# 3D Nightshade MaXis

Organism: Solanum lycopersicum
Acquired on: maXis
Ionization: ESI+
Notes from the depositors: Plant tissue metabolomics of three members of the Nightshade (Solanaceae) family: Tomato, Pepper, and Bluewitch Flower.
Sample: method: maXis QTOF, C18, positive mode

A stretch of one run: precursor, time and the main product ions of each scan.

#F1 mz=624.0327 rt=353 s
M/Z,intensity
622.0291,1000
558.0161,45
540.0062,150
477.9903,51

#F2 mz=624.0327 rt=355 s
M/Z,intensity
622.0275,1000
558.0143,48
540.0052,162
477.9877,55
475.9910,46
393.9711,48

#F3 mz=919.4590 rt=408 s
M/Z,intensity
790.0010,1000
677.9777,965

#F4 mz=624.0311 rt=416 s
M/Z,intensity
622.0294,1000
540.0062,120
477.9883,59

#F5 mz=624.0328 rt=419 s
M/Z,intensity
622.0292,1000
540.0046,132
477.9884,56
393.9706,41

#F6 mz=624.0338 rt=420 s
M/Z,intensity
622.0287,1000
558.0150,47
540.0052,132
477.9877,62

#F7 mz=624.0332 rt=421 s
M/Z,intensity
622.0297,1000
540.0055,130
477.9873,64

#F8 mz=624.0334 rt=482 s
M/Z,intensity
622.0288,1000
558.0154,59
540.0058,154
477.9877,68
455.9852,50
393.9691,48

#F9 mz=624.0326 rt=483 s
M/Z,intensity
622.0287,1000
558.0147,56
540.0059,141
477.9885,75
475.9930,46

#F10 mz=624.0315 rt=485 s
M/Z,intensity
622.0289,1000
558.0148,57
540.0045,137
477.9901,74
475.9932,43

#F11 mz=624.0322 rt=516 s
M/Z,intensity
622.0284,1000
558.0145,61
540.0052,164
477.9877,80
393.9684,51

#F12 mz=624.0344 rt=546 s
M/Z,intensity
622.0290,1000
540.0052,148
477.9893,57
475.9925,48

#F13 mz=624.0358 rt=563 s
M/Z,intensity
622.0289,1000
558.0160,64
540.0070,155
477.9890,61
475.9922,43
455.9873,66
393.9691,43
